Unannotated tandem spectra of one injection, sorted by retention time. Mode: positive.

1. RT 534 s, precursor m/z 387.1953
Tall, 20-100% | 385.257 / 387.197
Medium, 5-20% | 82.072 / 107.089 / 126.084 / 177.106 / 184.893 / 205.196 / 251.166 / 261.075 / 330.334 / 339.345 / 341.191 / 369.170 / 385.038 / 385.207
Short, 0-5% | 303.295

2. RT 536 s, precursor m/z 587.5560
Tall, 20-100% | 585.489 / 587.553
Medium, 5-20% | 133.093 / 151.142 / 194.186 / 196.832 / 207.102 / 227.202 / 234.176 / 311.296 / 322.227 / 334.245 / 366.268 / 426.364 / 461.290 / 558.013 / 570.478 / 585.441

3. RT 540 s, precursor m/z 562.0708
Tall, 20-100% | 282.280 / 310.310
Medium, 5-20% | 281.297 / 283.283 / 299.308 / 309.328 / 311.312 / 327.338 / 559.379 / 559.474
Short, 0-5% | 117.088 / 279.234 / 299.262 / 300.305 / 328.337 / 559.430 / 560.380 / 560.483

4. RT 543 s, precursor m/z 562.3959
Tall, 20-100% | 282.279 / 299.306 / 310.311
Medium, 5-20% | 281.296 / 283.283 / 309.326 / 311.319 / 327.338 / 559.378
Short, 0-5% | 117.093 / 186.121 / 300.310 / 328.341 / 559.516 / 560.393

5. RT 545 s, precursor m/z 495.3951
Tall, 20-100% | 98.983 / 267.171
Medium, 5-20% | 87.046 / 111.116 / 116.996 / 140.010 / 193.086 / 231.135 / 235.148 / 283.169 / 284.804 / 435.358 / 437.235 / 457.340 / 481.320 / 493.237 / 493.372 / 493.527

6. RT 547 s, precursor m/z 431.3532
Tall, 20-100% | 98.984 / 116.993 / 165.091 / 167.071 / 429.276 / 429.377 / 431.354
Medium, 5-20% | 121.100 / 125.130 / 149.124 / 151.043 / 175.115 / 179.067 / 189.092 / 193.082 / 305.202 / 415.249 / 429.344

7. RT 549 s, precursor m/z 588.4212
Tall, 20-100% | 87.040 / 99.076 / 117.089 / 118.095 / 145.028 / 175.132 / 229.147 / 253.180 / 256.259 / 287.192 / 300.145 / 331.210 / 348.246 / 349.251 / 489.347 / 531.241 / 586.049 / 586.424

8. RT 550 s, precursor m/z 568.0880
Tall, 20-100% | 282.279 / 283.282 / 310.310 / 311.314 / 565.566 / 566.568
Medium, 5-20% | 117.091 / 175.133 / 281.294 / 299.307 / 309.326 / 327.340
Short, 0-5% | 204.154 / 300.313 / 312.324 / 328.344 / 565.502 / 566.343

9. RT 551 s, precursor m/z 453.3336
Tall, 20-100% | 187.038 / 453.330
Medium, 5-20% | 79.938 / 98.981 / 123.039 / 184.132 / 188.027 / 190.904 / 205.042 / 253.105 / 253.130 / 267.177 / 282.311 / 284.813 / 393.386 / 435.355 / 451.132

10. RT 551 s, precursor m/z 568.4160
Tall, 20-100% | 282.279 / 283.283 / 299.309 / 309.327 / 310.310 / 311.315 / 565.566 / 566.572
Medium, 5-20% | 117.088 / 175.132 / 233.171 / 281.294 / 327.337
Short, 0-5% | 146.110 / 300.307 / 312.318 / 328.343 / 565.298

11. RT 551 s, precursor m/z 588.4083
Tall, 20-100% | 99.082 / 117.089 / 175.129 / 185.120 / 186.121 / 215.143 / 247.837 / 273.193 / 292.230 / 302.204 / 335.137 / 366.260 / 369.155 / 427.801 / 469.341 / 585.376 / 586.061 / 588.411

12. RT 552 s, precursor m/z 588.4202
Tall, 20-100% | 81.030 / 87.043 / 95.088 / 117.092 / 129.089 / 175.128 / 247.830 / 267.183 / 273.204 / 273.226 / 291.223 / 334.239 / 433.357 / 465.468 / 487.288 / 558.020 / 585.893 / 586.045

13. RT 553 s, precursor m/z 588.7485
Tall, 20-100% | 81.032 / 87.051 / 117.095 / 126.102 / 130.063 / 169.139 / 175.130 / 252.242 / 273.178 / 279.279 / 352.246 / 380.740 / 458.813 / 533.473 / 543.016 / 571.296 / 586.054 / 586.938

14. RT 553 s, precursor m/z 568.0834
Tall, 20-100% | 282.280 / 310.311 / 311.315 / 565.567 / 566.569
Medium, 5-20% | 117.090 / 175.134 / 281.295 / 283.281 / 299.306 / 309.328 / 327.335 / 565.336
Short, 0-5% | 87.044 / 146.112 / 159.024 / 233.174 / 312.326

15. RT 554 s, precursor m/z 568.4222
Tall, 20-100% | 282.280 / 299.304 / 309.325 / 310.310 / 311.315 / 327.340 / 565.567 / 566.575
Medium, 5-20% | 117.092 / 281.293 / 283.285 / 300.309 / 312.305
Short, 0-5% | 229.141 / 237.171 / 279.241 / 291.217 / 309.234

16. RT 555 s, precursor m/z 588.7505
Tall, 20-100% | 101.095 / 116.083 / 117.091 / 146.111 / 176.133 / 186.122 / 204.974 / 215.142 / 247.837 / 310.305 / 313.192 / 352.250 / 366.277 / 398.282 / 477.120 / 545.366 / 585.926 / 586.057

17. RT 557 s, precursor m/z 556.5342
Tall, 20-100% | 87.044 / 538.516 / 554.450 / 556.534
Medium, 5-20% | 88.036 / 124.084 / 195.173 / 203.116 / 223.043 / 240.270 / 252.273 / 269.263 / 270.279 / 311.266 / 371.332 / 373.097 / 537.393 / 539.520

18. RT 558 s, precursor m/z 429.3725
Tall, 20-100% | 165.091 / 427.304 / 429.375
Medium, 5-20% | 85.094 / 135.115 / 150.109 / 161.064 / 162.139 / 163.113 / 177.094 / 190.090 / 193.128 / 331.226 / 359.296 / 427.137
Short, 0-5% | 165.058 / 166.099 / 221.145

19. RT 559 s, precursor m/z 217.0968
Tall, 20-100% | 81.912 / 121.101 / 158.069 / 215.121

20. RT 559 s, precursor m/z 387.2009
Tall, 20-100% | 136.125 / 225.043 / 341.186 / 385.260
Medium, 5-20% | 133.083 / 190.900 / 325.191 / 339.356 / 385.225

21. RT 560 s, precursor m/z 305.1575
Tall, 20-100% | 305.160
Medium, 5-20% | 98.060 / 113.051 / 124.085 / 190.096 / 243.192 / 245.101 / 303.141

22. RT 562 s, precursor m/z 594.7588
Tall, 20-100% | 117.089 / 175.132 / 186.123 / 233.173
Medium, 5-20% | 81.033 / 89.058 / 115.078 / 118.093 / 135.102 / 190.907 / 234.178 / 244.176 / 302.728 / 310.318 / 311.320 / 407.307 / 561.340 / 575.421

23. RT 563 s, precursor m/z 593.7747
Tall, 20-100% | 117.090 / 175.137 / 204.151 / 264.270 / 310.310
Medium, 5-20% | 81.032 / 87.048 / 99.077 / 115.074 / 166.128 / 233.157 / 313.193 / 402.295 / 426.113 / 433.300 / 455.327 / 590.361 / 591.513

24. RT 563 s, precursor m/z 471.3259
Tall, 20-100% | 471.331
Medium, 5-20% | 137.042 / 155.055 / 158.960 / 177.111 / 187.145 / 212.242 / 236.206 / 254.071 / 288.205 / 299.265 / 404.787 / 423.328 / 451.374 / 468.379 / 469.233 / 469.388
Short, 0-5% | 165.083

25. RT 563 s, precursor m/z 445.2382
Tall, 20-100% | 443.337 / 445.241
Medium, 5-20% | 83.074 / 149.048 / 165.055 / 177.074 / 259.118 / 261.222 / 275.123 / 283.166 / 289.290 / 399.227 / 442.353 / 443.266 / 443.305
Short, 0-5% | 179.134 / 201.167 / 418.173

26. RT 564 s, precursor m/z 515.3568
Tall, 20-100% | 515.358
Medium, 5-20% | 135.106 / 177.111 / 178.880 / 180.104 / 190.902 / 208.911 / 252.256 / 255.222 / 270.282 / 290.695 / 290.834 / 342.308 / 390.739 / 417.271 / 457.336 / 496.349 / 513.334

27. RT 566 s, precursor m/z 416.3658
Tall, 20-100% | 151.075 / 416.364
Medium, 5-20% | 80.947 / 119.069 / 127.149 / 135.109 / 139.076 / 176.081 / 177.089 / 191.107 / 205.125 / 361.064 / 388.322 / 396.407 / 397.347 / 413.279 / 414.288 / 414.433

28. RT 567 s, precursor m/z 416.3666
Tall, 20-100% | 151.078 / 191.104 / 416.369
Medium, 5-20% | 80.948 / 85.041 / 119.086 / 131.999 / 135.079 / 150.062 / 165.073 / 177.091 / 191.903 / 192.110 / 205.117 / 205.765 / 275.176 / 319.252 / 396.419

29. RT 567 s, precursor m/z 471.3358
Tall, 20-100% | 471.329
Medium, 5-20% | 100.036 / 104.992 / 141.164 / 295.226
Short, 0-5% | 191.054 / 201.169 / 241.150 / 301.129 / 303.129 / 354.270 / 399.282 / 430.000 / 451.356 / 455.316 / 468.540 / 469.238

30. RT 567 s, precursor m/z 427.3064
Tall, 20-100% | 165.092 / 427.303
Medium, 5-20% | 109.102 / 190.105 / 219.135 / 228.267 / 423.954 / 425.285 / 425.359
Short, 0-5% | 135.111 / 176.137 / 221.129 / 265.244 / 339.231 / 410.402

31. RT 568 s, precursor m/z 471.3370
Tall, 20-100% | 471.331
Medium, 5-20% | 133.096 / 205.813 / 240.148 / 283.171 / 286.259 / 360.325 / 426.236 / 456.355 / 468.074 / 468.315 / 468.363 / 468.381
Short, 0-5% | 217.113 / 226.010 / 277.971 / 467.439 / 469.239

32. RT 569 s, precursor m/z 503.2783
Tall, 20-100% | 457.277 / 503.282
Medium, 5-20% | 125.023 / 140.073 / 168.073 / 399.234 / 399.268 / 428.392 / 457.424 / 458.277 / 495.813 / 501.368
Short, 0-5% | 501.305

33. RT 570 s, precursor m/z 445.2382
Tall, 20-100% | 443.331 / 445.238
Medium, 5-20% | 165.090 / 249.167 / 399.234 / 443.300
Short, 0-5% | 118.087 / 124.048 / 159.113 / 193.082 / 209.133 / 242.849 / 305.290 / 322.077 / 371.245 / 400.232 / 404.210 / 429.237

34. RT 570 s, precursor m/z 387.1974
Tall, 20-100% | 387.198
Medium, 5-20% | 90.974 / 107.085 / 111.080 / 122.107 / 210.201 / 219.118 / 248.177 / 284.820 / 284.935 / 342.199 / 385.244 / 385.297
Short, 0-5% | 241.025

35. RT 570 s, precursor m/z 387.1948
Tall, 20-100% | 95.086 / 300.057 / 340.342 / 341.192 / 365.001 / 385.196 / 385.253 / 385.351
Medium, 5-20% | 294.175 / 371.221

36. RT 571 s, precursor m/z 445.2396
Tall, 20-100% | 445.242
Medium, 5-20% | 107.086 / 139.075 / 177.118 / 277.074 / 316.242 / 359.031 / 399.244 / 400.240 / 443.335
Short, 0-5% | 223.065 / 233.164 / 263.168 / 341.204 / 354.287 / 367.290

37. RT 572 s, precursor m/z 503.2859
Tall, 20-100% | 503.283
Medium, 5-20% | 98.982 / 131.086 / 190.904 / 203.188 / 247.171 / 360.942 / 361.658 / 387.233 / 441.236 / 496.813 / 499.407 / 501.296 / 501.367
Short, 0-5% | 287.144 / 300.154 / 335.899 / 457.282

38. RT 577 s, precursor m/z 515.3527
Tall, 20-100% | 515.354
Medium, 5-20% | 90.974 / 166.919 / 246.807 / 342.783 / 349.234 / 416.224 / 426.804 / 458.291 / 473.018 / 512.361 / 512.405 / 513.149 / 513.526
Short, 0-5% | 128.152 / 283.265 / 353.111 / 470.306

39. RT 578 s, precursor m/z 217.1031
Tall, 20-100% | 217.103
Medium, 5-20% | 123.060 / 133.933 / 153.934 / 159.086 / 188.056

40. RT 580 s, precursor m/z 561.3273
Tall, 20-100% | 310.315 / 559.379 / 561.320
Medium, 5-20% | 173.081 / 177.155 / 184.930 / 190.908 / 193.117 / 203.103 / 250.245 / 282.284 / 299.303 / 309.331 / 330.816 / 473.286 / 495.301 / 515.318 / 559.517

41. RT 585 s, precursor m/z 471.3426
Tall, 20-100% | 140.901 / 171.121 / 185.163 / 187.032 / 190.894 / 289.175 / 338.351 / 405.226 / 414.252 / 427.270 / 433.406 / 468.278 / 468.349 / 469.120 / 469.182 / 469.260 / 469.289 / 469.319

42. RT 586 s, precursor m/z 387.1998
Tall, 20-100% | 385.253 / 387.201
Medium, 5-20% | 218.919 / 219.064 / 304.981 / 334.008 / 341.190 / 385.309 / 385.340
Short, 0-5% | 80.946 / 133.084 / 175.990 / 225.049 / 283.152 / 284.276 / 306.973 / 339.350

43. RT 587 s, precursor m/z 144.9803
Tall, 20-100% | 121.966 / 131.961 / 144.979
Short, 0-5% | 123.955

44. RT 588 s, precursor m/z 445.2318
Tall, 20-100% | 231.054 / 273.152 / 367.009 / 399.231 / 402.046 / 438.207 / 442.359 / 443.189 / 443.291 / 443.341
Medium, 5-20% | 342.196 / 389.148

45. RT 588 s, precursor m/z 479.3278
Tall, 20-100% | 98.983 / 479.324
Medium, 5-20% | 181.955 / 190.887 / 234.130 / 259.009 / 267.170 / 307.107 / 423.228 / 475.667
Short, 0-5% | 266.000

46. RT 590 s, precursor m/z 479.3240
Tall, 20-100% | 479.322
Medium, 5-20% | 82.949 / 98.983 / 107.969 / 116.994 / 124.932 / 140.904 / 230.234 / 253.202 / 267.151 / 311.141 / 349.293 / 434.164 / 435.371 / 436.350 / 461.436 / 476.408 / 476.511

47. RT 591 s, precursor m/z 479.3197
Tall, 20-100% | 98.985 / 479.324
Medium, 5-20% | 96.090 / 100.985 / 116.991 / 124.937 / 142.944 / 175.088 / 250.876 / 267.177 / 335.063 / 436.364 / 477.293
Short, 0-5% | 187.040 / 236.856 / 316.159 / 438.967 / 477.328

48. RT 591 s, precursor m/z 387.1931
Tall, 20-100% | 341.193 / 385.249 / 385.292
Medium, 5-20% | 261.218 / 283.163 / 341.161 / 342.171 / 345.016 / 378.001

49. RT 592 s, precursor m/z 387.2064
Tall, 20-100% | 119.961 / 179.100 / 214.076 / 238.996 / 330.273 / 341.188 / 385.255
Medium, 5-20% | 87.044 / 385.288

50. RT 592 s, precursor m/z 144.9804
Tall, 20-100% | 121.967 / 144.980
Medium, 5-20% | 116.970 / 117.980 / 121.911 / 131.959

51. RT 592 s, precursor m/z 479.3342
Tall, 20-100% | 98.983 / 111.080 / 168.871 / 203.187 / 214.137 / 267.178
Medium, 5-20% | 116.996 / 191.107 / 194.105 / 233.165 / 254.972 / 271.118 / 296.203 / 311.124 / 312.127 / 388.309 / 408.060 / 435.361

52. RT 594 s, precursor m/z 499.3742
Tall, 20-100% | 499.378
Medium, 5-20% | 87.043 / 88.043 / 115.961 / 116.996 / 133.022 / 145.060 / 209.907 / 213.120 / 250.139 / 256.263 / 281.344 / 284.814 / 430.367 / 449.195 / 457.270 / 496.493 / 497.584

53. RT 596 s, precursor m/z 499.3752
Tall, 20-100% | 87.044 / 499.368
Medium, 5-20% | 89.057 / 98.984 / 133.023 / 135.110 / 175.151 / 177.115 / 253.059 / 283.178 / 412.326 / 437.227 / 451.424 / 457.347 / 483.384 / 496.293 / 496.560 / 497.353

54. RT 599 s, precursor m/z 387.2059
Tall, 20-100% | 266.955 / 341.196 / 344.215 / 385.261 / 385.291
Medium, 5-20% | 141.115 / 225.112

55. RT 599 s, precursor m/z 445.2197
Tall, 20-100% | 141.045 / 341.198 / 343.776 / 383.205 / 399.231 / 400.233 / 443.328
Medium, 5-20% | 149.026 / 216.998 / 225.056 / 233.116 / 277.106 / 359.069 / 371.221 / 438.021

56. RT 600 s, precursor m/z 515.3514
Tall, 20-100% | 515.352
Medium, 5-20% | 111.115 / 138.978 / 182.066 / 261.131 / 326.819 / 369.222 / 474.939 / 490.819
Short, 0-5% | 86.102 / 133.016 / 176.960 / 182.892 / 283.270 / 455.295 / 469.299 / 501.174 / 513.346

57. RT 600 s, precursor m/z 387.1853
Tall, 20-100% | 143.963 / 251.158 / 277.178 / 284.149 / 316.804 / 341.191 / 371.211 / 385.175 / 385.214 / 385.254
Medium, 5-20% | 103.042 / 282.140 / 283.156

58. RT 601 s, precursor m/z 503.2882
Tall, 20-100% | 503.285
Medium, 5-20% | 305.998 / 457.274 / 501.317
Short, 0-5% | 80.948 / 165.928 / 174.903 / 181.072 / 190.973 / 365.158 / 416.236 / 458.286 / 461.049 / 501.004 / 501.412

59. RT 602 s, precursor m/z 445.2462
Tall, 20-100% | 443.294 / 445.242
Medium, 5-20% | 168.140 / 399.236 / 401.175 / 443.332
Short, 0-5% | 82.946 / 87.041 / 165.092 / 191.096 / 227.024 / 244.954 / 278.915 / 398.955 / 421.766 / 429.317 / 443.467

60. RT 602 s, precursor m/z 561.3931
Tall, 20-100% | 559.380
Medium, 5-20% | 124.084 / 175.094 / 195.045 / 243.950 / 264.266 / 281.306 / 291.105 / 310.312 / 327.341 / 330.843 / 348.375 / 369.229 / 457.266 / 473.286 / 479.330 / 482.431 / 559.533

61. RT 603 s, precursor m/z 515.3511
Tall, 20-100% | 515.355
Medium, 5-20% | 99.080 / 207.205 / 246.809 / 255.249 / 284.292 / 288.824 / 310.943 / 312.336 / 327.185 / 381.213 / 381.817 / 388.749 / 467.362 / 471.802 / 489.815 / 513.339 / 513.568

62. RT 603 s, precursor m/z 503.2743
Tall, 20-100% | 503.281
Medium, 5-20% | 108.052 / 123.072 / 233.152 / 342.097 / 342.210 / 358.203 / 399.217 / 399.241 / 457.277 / 477.167 / 500.357 / 501.357 / 501.512
Short, 0-5% | 312.189 / 462.941 / 501.271

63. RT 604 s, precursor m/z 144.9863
Tall, 20-100% | 121.965
Medium, 5-20% | 121.944 / 131.957 / 140.996
Short, 0-5% | 122.966 / 123.964

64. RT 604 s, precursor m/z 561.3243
Tall, 20-100% | 559.385 / 559.514 / 561.325
Medium, 5-20% | 89.052 / 195.039 / 205.132 / 289.177 / 310.305 / 343.110 / 345.037 / 457.278 / 474.277 / 478.997 / 515.318 / 527.303 / 557.398 / 558.160 / 559.324

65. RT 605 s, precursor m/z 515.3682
Tall, 20-100% | 87.042 / 102.072 / 173.052 / 180.032 / 198.883 / 226.950 / 290.829 / 353.218 / 379.351 / 396.784 / 446.981 / 457.287 / 469.318 / 474.048 / 479.319 / 489.810 / 513.361 / 513.769

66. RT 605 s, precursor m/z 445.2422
Tall, 20-100% | 443.328 / 445.247
Medium, 5-20% | 107.969 / 139.073 / 149.130 / 166.092 / 175.103 / 213.145 / 265.135 / 384.296 / 389.127 / 399.240 / 400.249 / 424.937 / 443.228

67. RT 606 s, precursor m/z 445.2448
Tall, 20-100% | 443.301 / 443.339 / 445.242
Medium, 5-20% | 119.047 / 131.940 / 175.133 / 209.073 / 341.188 / 346.327 / 354.923 / 399.237 / 424.681 / 443.261
Short, 0-5% | 414.338 / 441.964

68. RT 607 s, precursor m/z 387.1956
Tall, 20-100% | 341.191 / 385.254 / 387.201
Medium, 5-20% | 90.975 / 96.002 / 190.902 / 218.991 / 338.350 / 385.157
Short, 0-5% | 80.947 / 141.092 / 162.910 / 341.162 / 384.269

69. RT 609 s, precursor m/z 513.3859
Tall, 20-100% | 117.962 / 147.042 / 510.388 / 510.565 / 513.385
Medium, 5-20% | 95.084 / 177.114 / 178.883 / 180.140 / 262.973 / 264.987 / 283.281 / 284.267 / 290.821 / 327.211 / 364.792 / 411.219 / 510.346

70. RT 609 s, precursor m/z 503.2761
Tall, 20-100% | 161.051 / 202.011 / 207.023 / 213.013 / 213.957 / 222.014 / 311.294 / 399.237 / 401.202 / 430.410 / 457.264 / 457.996 / 458.292 / 500.252 / 500.408 / 501.105 / 501.283 / 501.353

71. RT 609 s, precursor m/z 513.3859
Tall, 20-100% | 513.389
Medium, 5-20% | 99.081 / 107.966 / 131.030 / 133.090 / 139.066 / 147.037 / 161.055 / 190.002 / 303.835 / 311.168 / 319.005 / 319.321 / 444.900 / 510.350 / 510.394 / 511.400 / 511.864

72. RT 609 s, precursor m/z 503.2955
Tall, 20-100% | 117.089 / 133.078 / 160.980 / 190.900 / 204.032 / 297.145 / 333.150 / 340.204 / 357.184 / 399.234 / 400.186 / 411.266 / 429.144 / 429.374 / 469.163 / 500.975 / 501.318

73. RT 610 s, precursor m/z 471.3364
Tall, 20-100% | 98.984 / 123.118 / 133.083 / 180.879 / 185.198 / 203.130 / 267.022 / 318.292 / 321.016 / 325.806 / 363.170 / 408.923 / 423.331 / 428.946 / 469.315

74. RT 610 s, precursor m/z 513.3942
Tall, 20-100% | 85.100 / 96.921 / 111.046 / 146.117 / 147.039 / 213.055 / 216.908 / 253.146 / 273.029 / 274.148 / 283.184 / 448.981 / 450.172 / 458.362 / 470.369 / 492.965 / 511.408 / 513.400

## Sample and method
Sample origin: Homo sapiens
MS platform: maXis impact HD
Sample: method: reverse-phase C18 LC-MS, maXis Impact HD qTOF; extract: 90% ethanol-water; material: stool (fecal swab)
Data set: American Gut Phase 1 - Metabolomics
Tags: human, stool, fecal, metabolome
